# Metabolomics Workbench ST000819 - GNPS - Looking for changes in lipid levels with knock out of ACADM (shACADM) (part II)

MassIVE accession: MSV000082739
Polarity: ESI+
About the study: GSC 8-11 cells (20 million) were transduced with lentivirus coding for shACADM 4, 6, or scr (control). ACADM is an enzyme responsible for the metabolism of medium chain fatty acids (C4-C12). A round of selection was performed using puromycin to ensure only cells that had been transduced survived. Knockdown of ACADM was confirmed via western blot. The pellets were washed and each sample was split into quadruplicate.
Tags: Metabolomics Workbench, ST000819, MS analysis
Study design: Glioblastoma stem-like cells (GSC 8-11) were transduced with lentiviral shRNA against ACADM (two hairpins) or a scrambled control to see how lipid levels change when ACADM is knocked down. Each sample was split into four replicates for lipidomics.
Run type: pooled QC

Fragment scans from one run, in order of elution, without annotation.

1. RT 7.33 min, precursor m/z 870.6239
Peak m/z  Relative
870.634  100
812.663  91
811.668  6
811.557  12
184.074  12

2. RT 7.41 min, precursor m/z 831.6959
Peak m/z  Relative
831.689  100
773.647  54
184.074  24

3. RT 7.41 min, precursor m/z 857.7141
Peak m/z  Relative
857.702  37
799.661  100
184.072  14

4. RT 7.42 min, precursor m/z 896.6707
Peak m/z  Relative
878.695  11
838.633  100
837.571  72
713.577  17
184.072  9

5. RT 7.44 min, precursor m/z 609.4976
Peak m/z  Relative
609.498  100
592.580  1
592.522  1
592.489  3
591.591  2
591.555  4
574.561  2
574.489  22
556.547  2
342.305  3
314.282  4
313.268  6
309.246  2
309.225  1
261.220  1
59.065  14

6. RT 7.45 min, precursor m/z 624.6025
Peak m/z  Relative
624.599  100
607.581  4
607.517  4
606.595  3
606.575  4
589.596  3
589.505  32
547.468  5
519.437  4
491.400  5
463.384  4
437.359  3
435.346  7
407.317  5
379.282  4
338.276  3
327.254  18
59.066  11

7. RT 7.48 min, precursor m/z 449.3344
Peak m/z  Relative
449.336  100
419.813  8
419.309  81
410.305  15
262.251  6
222.018  4
162.943  6
59.064  61

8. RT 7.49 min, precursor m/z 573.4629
Peak m/z  Relative
573.464  100
556.508  2
538.497  9
538.480  13
328.299  6
314.289  3
314.269  1
313.273  4
313.259  1
300.267  7
299.264  2
299.250  3
286.253  1
71.091  1
59.088  2
59.064  16

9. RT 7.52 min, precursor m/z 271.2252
Peak m/z  Relative
254.170  36
254.138  63
253.218  24
235.208  29
230.016  29
229.160  9
228.109  17
217.199  100
175.141  10
169.963  25
151.110  23
137.134  40
133.103  9
124.040  13
121.104  12
102.095  19
81.069  37
57.080  11

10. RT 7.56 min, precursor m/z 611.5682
Peak m/z  Relative
576.504  100
338.276  8
337.272  6
314.276  10
313.273  9

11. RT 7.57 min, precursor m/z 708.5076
Peak m/z  Relative
708.503  100
663.455  51
607.426  4
607.394  11
593.507  10
579.524  5
575.507  5
567.562  15
567.525  11
551.316  21
549.491  8
495.256  6
435.295  17

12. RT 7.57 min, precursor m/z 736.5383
Peak m/z  Relative
736.543  100
719.588  4
719.554  9
701.571  9
575.482  5
491.378  7
369.351  86
351.218  10
333.208  4
315.187  6
215.176  4
74.099  7

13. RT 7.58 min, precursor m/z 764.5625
Peak m/z  Relative
764.563  100
746.528  1
729.607  2
663.444  15
623.506  3
607.397  3
579.532  29
551.336  3
495.267  2
369.345  2
186.080  1
185.078  1
184.073  3
102.128  5
101.110  2
101.104  1

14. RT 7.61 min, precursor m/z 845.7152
Peak m/z  Relative
845.716  20
787.664  100
184.073  16

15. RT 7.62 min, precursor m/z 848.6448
Peak m/z  Relative
848.648  100
790.634  21
789.672  1
789.565  1
184.073  13

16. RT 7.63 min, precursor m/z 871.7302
Peak m/z  Relative
871.733  18
813.679  100
184.074  14

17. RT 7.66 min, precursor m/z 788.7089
Peak m/z  Relative
786.139  6
770.657  15
185.076  38
184.073  100
125.000  4

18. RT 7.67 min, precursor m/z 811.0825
Peak m/z  Relative
752.584  4
751.579  100
750.578  8
627.585  61
626.578  10
184.072  5

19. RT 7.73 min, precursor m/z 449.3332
Peak m/z  Relative
449.335  100
419.327  10
418.841  4
59.064  61

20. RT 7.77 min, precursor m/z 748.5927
Peak m/z  Relative
748.583  98
607.561  100

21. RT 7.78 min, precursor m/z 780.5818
Peak m/z  Relative
780.582  100
762.580  1
721.474  2
639.570  7
597.490  1
484.277  1
420.322  12
361.272  17
335.326  1
203.180  1
184.075  1

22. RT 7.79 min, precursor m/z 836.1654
Peak m/z  Relative
836.161  25
777.591  25
776.587  100
653.600  14
652.594  71

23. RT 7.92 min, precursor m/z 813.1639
Peak m/z  Relative
813.165  84
802.712  12
802.681  62
801.680  100
794.696  4
794.661  9
783.623  5
765.597  14
764.589  17
764.560  8
640.591  11
632.622  7
184.073  80

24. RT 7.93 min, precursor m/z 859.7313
Peak m/z  Relative
801.679  100
184.073  15

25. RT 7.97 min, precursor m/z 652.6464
Peak m/z  Relative
635.543  5
634.605  11
617.545  26
576.567  6
575.502  34
547.472  19
519.438  19
491.411  5
463.375  5
435.347  25
407.315  17
381.298  4
379.284  58
355.283  100
337.273  4
263.237  8
59.063  29

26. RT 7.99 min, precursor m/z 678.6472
Peak m/z  Relative
678.645  100
661.522  5
661.453  2
660.608  1
643.620  2
643.530  2
618.506  2
602.579  3
601.518  2
580.531  2
491.417  1
383.310  1
381.299  6
379.287  4
370.362  2
369.353  1
88.115  1
59.064  10

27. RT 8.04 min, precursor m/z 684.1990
Peak m/z  Relative
684.199  100
682.038  1
445.120  1
429.087  18
355.069  8
341.018  11
281.048  2
267.000  1
221.082  4
207.030  2
147.068  1

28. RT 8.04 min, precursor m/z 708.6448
Peak m/z  Relative
708.639  100
691.491  3
673.645  3
667.231  2
663.456  3
603.593  11
369.345  3
88.114  50
88.078  7

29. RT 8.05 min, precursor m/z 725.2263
Peak m/z  Relative
725.227  16
643.524  100
357.202  9
327.228  7

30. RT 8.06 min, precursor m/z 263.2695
Peak m/z  Relative
263.271  24
203.117  7
146.156  4
143.056  7
132.140  100
104.994  5
86.099  13

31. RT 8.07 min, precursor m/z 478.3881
Peak m/z  Relative
478.387  76
427.827  27
427.331  5
418.822  8
88.114  100

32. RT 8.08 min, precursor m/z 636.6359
Peak m/z  Relative
636.635  100
619.594  9
618.614  88
601.590  5
601.523  12
601.501  10
600.609  22
339.295  5
337.280  4
282.279  7
264.270  23
59.064  4

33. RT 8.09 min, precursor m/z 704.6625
Peak m/z  Relative
704.664  100
686.578  2
628.620  2
628.593  4
370.351  5
369.353  6
369.335  1
336.219  2
335.223  5
318.197  2
317.206  2
184.079  3
184.067  3
59.063  12

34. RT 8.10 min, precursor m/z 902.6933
Peak m/z  Relative
902.697  100
867.698  2
844.677  3
815.697  27
184.073  11

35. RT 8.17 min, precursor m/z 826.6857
Peak m/z  Relative
815.694  100
809.620  7
778.606  26
654.615  11
184.073  27

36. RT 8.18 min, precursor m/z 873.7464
Peak m/z  Relative
815.696  100
184.074  13

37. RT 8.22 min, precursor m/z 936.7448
Peak m/z  Relative
878.693  100
851.693  10
184.073  6

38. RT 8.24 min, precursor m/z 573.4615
Peak m/z  Relative
573.463  100
204.179  2
59.064  23

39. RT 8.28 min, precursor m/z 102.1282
Peak m/z  Relative
102.129  100
74.099  12
72.084  3
60.085  21
60.049  59
58.069  19

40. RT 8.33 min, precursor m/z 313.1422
Peak m/z  Relative
313.144  70
296.253  5
296.226  16
295.220  8
239.076  8
205.085  38
170.079  5
149.024  100
123.083  5
91.056  83
59.063  10

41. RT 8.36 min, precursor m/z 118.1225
Peak m/z  Relative
118.124  85
101.123  13
100.113  5
86.099  100
74.063  4
72.084  17
58.069  12

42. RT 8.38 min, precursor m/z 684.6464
Peak m/z  Relative
684.643  100
666.638  35
649.562  2
648.628  11
369.356  2
300.288  2
282.274  2
280.262  2
265.260  2
88.113  3

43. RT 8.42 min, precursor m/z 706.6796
Peak m/z  Relative
706.677  100
704.404  1
648.626  1
630.618  4
491.412  1
264.269  1
59.064  11

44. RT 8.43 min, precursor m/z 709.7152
Peak m/z  Relative
709.713  100
622.613  8
604.597  21
586.591  1
264.267  2
88.114  29

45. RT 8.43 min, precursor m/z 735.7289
Peak m/z  Relative
735.726  100
648.622  9
630.612  19
612.605  1
264.268  3
88.114  22

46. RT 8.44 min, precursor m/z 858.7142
Peak m/z  Relative
858.703  93
823.673  100
595.464  10
547.469  10
543.434  5

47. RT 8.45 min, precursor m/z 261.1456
Peak m/z  Relative
244.113  35
243.215  46
243.166  15
226.192  15
226.140  17
220.049  15
201.058  21
201.024  37
160.037  44
159.998  23
159.034  14
158.991  41
152.106  15
141.043  15
141.007  51
140.003  26
99.980  41
98.977  100

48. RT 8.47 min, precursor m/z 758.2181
Peak m/z  Relative
758.218  100
741.189  1
503.106  12
429.088  9
415.037  5
355.069  5
341.018  7
326.966  1
295.105  1
281.051  15
221.082  3
207.033  1
184.073  1
147.067  2

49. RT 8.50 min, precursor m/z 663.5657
Peak m/z  Relative
663.564  53
645.631  100
627.628  11
607.382  8
551.332  10
495.262  8
369.353  34
295.229  6
279.288  15
278.284  15

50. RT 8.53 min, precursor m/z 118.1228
Peak m/z  Relative
118.124  85
101.122  16
100.114  6
86.098  100
74.065  4
72.083  16
58.069  15

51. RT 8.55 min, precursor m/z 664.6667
Peak m/z  Relative
647.667  7
646.635  100
629.542  9
628.621  9
608.389  4
496.263  5
370.350  4
296.297  5
280.291  8
279.288  17
278.283  10
59.063  9

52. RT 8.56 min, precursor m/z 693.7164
Peak m/z  Relative
693.716  100
676.660  5
676.624  4
675.618  7
658.657  7
658.584  55
648.619  23
630.616  46
606.607  15
606.428  4
396.354  6
395.369  3
393.327  6
369.347  3
262.253  13
250.246  4
88.114  33
59.062  3

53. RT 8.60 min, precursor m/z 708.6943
Peak m/z  Relative
708.697  100
691.582  5
691.486  2
673.635  3
673.593  2
673.539  3
649.634  3
645.647  3
593.505  2
575.511  3
549.477  6
435.328  4
413.360  2
410.339  3
385.358  2
369.353  4
88.114  2
59.063  5

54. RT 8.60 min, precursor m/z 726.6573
Peak m/z  Relative
726.652  100
709.622  1
691.593  1
495.437  1
370.349  1
369.352  2
88.114  16
59.064  1

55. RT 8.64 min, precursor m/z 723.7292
Peak m/z  Relative
723.729  100
706.579  4
688.575  5
636.623  12
618.616  22
370.354  44
369.351  27
319.224  2
301.217  2
264.267  3
88.114  36

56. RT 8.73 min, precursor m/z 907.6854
Peak m/z  Relative
907.686  100
872.736  28
854.725  4
748.609  15
747.610  4
616.497  19
615.493  8
590.479  12
589.478  5
578.521  14
577.516  7
492.376  5
491.370  4
184.073  1

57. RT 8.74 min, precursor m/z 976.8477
Peak m/z  Relative
976.840  100
959.744  2
959.708  3
941.693  3
918.707  7
916.693  2
916.622  1
891.699  13
824.573  1
810.586  1
631.482  1
615.490  1
601.531  1
599.501  1
402.237  1
88.114  9
59.064  3

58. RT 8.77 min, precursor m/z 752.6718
Peak m/z  Relative
752.666  100
735.606  1
717.590  4
651.649  3
577.512  2
549.485  9
523.468  2
521.470  1
521.446  1
495.436  1
392.300  1
361.264  1
132.139  2
102.131  2
88.114  21
74.097  1

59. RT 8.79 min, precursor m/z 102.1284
Peak m/z  Relative
102.129  100
74.099  18
72.083  5
60.085  19
60.049  70
58.069  26

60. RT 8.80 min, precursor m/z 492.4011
Peak m/z  Relative
492.404  60
475.299  18
419.234  7
363.174  14
307.101  7
102.129  100

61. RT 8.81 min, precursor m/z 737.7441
Peak m/z  Relative
737.745  100
650.645  10
632.630  25
614.624  2
264.267  4
88.114  33

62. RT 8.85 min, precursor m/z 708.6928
Peak m/z  Relative
708.688  100
706.424  1
650.645  2
632.631  8
603.536  3
575.501  13
547.469  2
519.441  1
491.405  2
463.376  2
437.363  2
435.347  13
411.345  14
409.329  7
264.268  2
59.065  24

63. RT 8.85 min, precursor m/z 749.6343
Peak m/z  Relative
749.624  100
650.642  31
632.630  92
614.615  9
433.350  6
432.345  4
264.268  17
59.064  4

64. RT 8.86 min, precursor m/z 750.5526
Peak m/z  Relative
750.555  100
715.645  3
709.377  13
651.645  19
650.633  4
633.634  68
632.630  8
615.627  6
603.626  3
282.280  3
265.272  6
264.268  11
101.109  7
88.114  15
59.066  4

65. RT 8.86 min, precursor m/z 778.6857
Peak m/z  Relative
761.644  6
761.614  13
743.621  76
725.604  8
725.581  7
719.544  5
672.611  7
577.524  9
575.499  100
549.513  5
549.486  24
547.480  12
521.445  6
473.328  19
467.415  7
221.047  13
193.016  5
88.114  42

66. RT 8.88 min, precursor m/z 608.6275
Peak m/z  Relative
608.631  100
606.700  1
591.601  2
590.620  25
340.357  7
286.308  3
268.298  20

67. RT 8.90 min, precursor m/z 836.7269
Peak m/z  Relative
836.727  81
801.693  100
783.682  12
573.484  17
549.482  5
545.452  24
523.471  36
261.221  9

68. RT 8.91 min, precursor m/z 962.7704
Peak m/z  Relative
962.766  100
927.738  65
647.502  4
645.487  3
625.518  8
623.496  4
601.516  9
599.500  11

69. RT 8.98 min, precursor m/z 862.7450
Peak m/z  Relative
862.741  60
845.710  5
827.706  100
809.695  8
599.500  5
573.482  9
571.466  18
551.499  5
549.483  17
545.453  4

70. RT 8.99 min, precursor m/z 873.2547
Peak m/z  Relative
873.265  100
856.745  9
856.700  10
855.776  5
855.748  28
855.718  65
838.708  4
837.707  4
813.445  9
786.598  11
786.579  10
599.504  8
598.495  7
577.493  11
575.498  10
573.471  7
184.075  6
59.064  14

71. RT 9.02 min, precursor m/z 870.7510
Peak m/z  Relative
870.743  64
853.723  100
835.717  6
597.486  15
575.502  10
573.485  4

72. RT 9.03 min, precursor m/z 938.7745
Peak m/z  Relative
938.771  53
903.737  100
647.501  12
623.502  12
621.486  7
601.516  32
577.508  4
576.504  5
575.501  16
311.237  4

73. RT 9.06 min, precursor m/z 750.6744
Peak m/z  Relative
733.617  12
733.498  6
715.733  5
715.698  12
715.579  5
709.381  6
673.592  5
603.526  8
549.472  4
523.456  7
470.371  8
453.390  6
452.378  5
369.353  16
365.315  20
361.272  4
88.114  100
59.063  10

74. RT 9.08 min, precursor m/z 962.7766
Peak m/z  Relative
962.773  100
927.738  84
647.500  4
645.487  6
625.518  19
623.504  4
601.517  57
599.497  7
